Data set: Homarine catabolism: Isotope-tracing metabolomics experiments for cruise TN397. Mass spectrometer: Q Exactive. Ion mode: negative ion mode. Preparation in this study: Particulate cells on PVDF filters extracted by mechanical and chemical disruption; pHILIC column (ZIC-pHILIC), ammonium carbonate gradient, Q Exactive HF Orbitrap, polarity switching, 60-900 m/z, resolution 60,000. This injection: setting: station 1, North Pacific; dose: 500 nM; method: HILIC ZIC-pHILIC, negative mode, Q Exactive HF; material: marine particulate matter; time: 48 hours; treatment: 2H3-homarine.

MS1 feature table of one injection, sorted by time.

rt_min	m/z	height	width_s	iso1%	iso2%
8.07	178.843	2.0e5	41	-	-
8.07	61.036	1.4e5	21	-	-
8.07	61.027	1.4e5	28	-	-
8.07	98.035	5.5e4	19	-	-
8.09	155.001	2.5e5	10	-	-
8.09	284.268	7.1e4	6	-	-
8.09	202.073	6.7e4	9	-	-
8.09	190.847	4.4e4	9	-	-
8.10	213.073	9.5e4	10	-	-
8.10	301.683	9.3e4	44	-	-
8.10	91.039	7.5e4	22	-	-
8.10	267.074	7.1e4	19	-	-
8.10	220.894	5.1e4	9	-	-
8.12	115.075	2.8e5	260	-	-
8.12	61.998	1.4e5	62	-	-
8.12	138.019	9.3e4	22	-	-
8.12	114.935	6.7e4	7	-	-
8.14	141.001	9.3e4	31	-	-
8.15	256.879	6.3e4	6	-	-
8.17	61.004	1.0e5	6	-	-
8.17	177.869	4.9e4	7	-	-
8.18	301.889	2.6e5	7	-	-
8.18	168.049	1.7e5	9	-	-
8.18	76.987	1.6e5	7	-	-
8.18	526.857	1.0e5	4	-	-
8.18	110.043	8.2e4	5	-	-
8.18	96.008	6.6e4	8	-	-
8.18	124.008	4.0e4	4	-	-
8.20	303.887	2.4e5	17	-	-
8.20	84.019	8.6e4	5	-	-
8.20	61.043	7.1e4	15	-	-
8.20	135.067	6.7e4	8	-	-
8.20	108.039	5.9e4	32	-	-
8.20	135.055	4.4e4	10	-	-
8.21	176.904	1.2e5	67	-	-
8.21	189.078	8.5e4	7	-	-
8.21	94.029	6.2e4	8	-	-
8.23	61.002	3.2e5	12	-	-
8.23	72.008	6.9e4	47	-	-
8.24	330.862	8.8e4	30	-	-
8.24	80.877	8.4e4	8	-	-
8.26	80.954	7.9e4	6	-	-
8.26	284.268	7.2e4	24	-	-
8.26	117.091	6.9e4	13	-	-
8.27	173.046	5.0e4	7	-	-
8.29	102.055	2.0e5	35	-	-
8.29	61.005	1.1e5	11	-	-
8.29	356.875	6.5e4	20	-	-
8.31	61.017	3.6e5	9	-	-
8.31	174.906	1.4e5	28	-	-
8.31	77.968	6.0e4	14	-	-
8.32	90.970	1.6e5	44	-	-
8.32	199.170	4.4e4	10	-	-
8.34	139.050	4.9e4	16	-	-
8.34	524.859	4.0e4	8	-	-
8.35	114.935	4.3e4	14	-	-
8.39	74.993	1.8e5	65	-	-
8.39	154.947	5.1e4	25	-	-
8.39	358.874	3.6e4	6	-	-
8.40	332.860	8.3e4	21	-	-
8.40	154.086	5.8e4	32	-	-
8.42	100.984	1.1e5	92	-	-
8.42	82.960	5.5e4	29	-	-
8.43	69.008	1.4e5	9	-	-
8.43	67.029	1.2e5	7	-	-
8.43	92.032	4.4e4	33	-	-
8.45	172.957	2.1e5	14	-	-
8.45	149.046	1.0e5	6	-	-
8.45	189.078	1.0e5	9	-	-
8.45	135.067	9.9e4	10	-	-
8.45	161.046	9.5e4	4	-	-
8.45	471.943	6.9e4	31	-	-
8.45	127.050	6.2e4	34	-	-
8.45	165.077	4.4e4	7	-	-
8.45	94.913	4.3e4	8	-	-
8.46	61.006	7.0e4	11	-	-
8.48	88.003	7.5e4	57	-	-
8.49	116.927	7.4e4	38	-	-
8.49	133.059	6.7e4	9	-	-
8.49	190.073	6.4e4	7	-	-
8.52	121.051	4.3e5	5	-	-
8.52	66.008	3.7e5	4	-	-
8.52	108.019	2.2e5	8	-	-
8.52	147.067	2.0e5	8	-	-
8.52	125.035	1.4e5	9	-	-
8.52	76.003	1.1e5	5	-	-
8.52	140.046	8.3e4	9	-	-
8.52	184.062	7.6e4	15	-	-
8.52	174.078	6.7e4	28	-	-
8.52	110.043	6.4e4	35	-	-
8.52	135.055	6.2e4	11	-	-
8.52	136.039	5.9e4	15	-	-
8.52	200.094	5.4e4	8	-	-
8.52	157.011	4.9e4	39	-	-
8.52	101.034	4.6e4	22	-	-
8.52	94.040	4.5e4	11	-	-
8.52	156.056	4.1e4	15	-	-
8.52	235.121	4.0e4	6	-	-
8.54	61.001	4.2e5	10	-	-
8.55	129.030	4.4e4	15	-	-
